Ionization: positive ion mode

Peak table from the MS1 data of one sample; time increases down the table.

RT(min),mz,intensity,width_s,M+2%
12.34,115.963,3.0e1,14,-
12.35,141.955,3.8e1,5,-
12.36,393.323,1.7e1,5,-
12.37,184.979,4.2e1,6,-
12.38,113.961,4.0e1,15,-
12.38,165.983,2.3e1,8,-
12.38,154.969,2.0e1,6,-
12.39,184.981,5.1e1,19,-
12.41,143.956,4.3e1,10,-
12.41,140.994,2.3e1,6,-
12.41,111.515,4.4e1,12,-
12.41,366.365,2.5e1,9,-
12.43,327.240,3.1e1,7,-
12.44,141.984,2.4e1,7,-
12.45,182.967,3.1e1,6,-
12.46,139.984,5.6e1,15,-
12.46,283.217,1.6e1,3,-
12.46,480.297,5.8e1,5,-
12.46,141.951,3.2e1,7,-
12.46,512.407,2.4e1,5,-
12.49,518.360,1.6e1,4,-
12.49,600.453,1.5e1,4,-
12.50,241.884,1.8e1,4,-
12.51,113.011,2.5e1,17,-
12.51,556.422,2.3e1,10,-
12.52,158.959,4.4e1,10,-
12.52,556.432,2.8e1,12,-
12.52,115.963,2.8e1,7,-
12.57,512.400,4.4e1,7,-
12.57,112.512,2.3e1,5,-
12.58,141.956,3.8e1,3,-
12.58,149.022,2.9e1,8,-
12.59,301.136,4.4e1,10,-
12.60,517.361,6.7e1,7,-
12.62,158.956,3.8e1,4,-
12.62,140.948,1.5e1,6,-
12.63,145.946,2.5e1,6,-
12.63,165.978,1.8e1,8,-
12.63,101.068,1.8e1,23,-
12.64,115.959,2.9e1,8,-
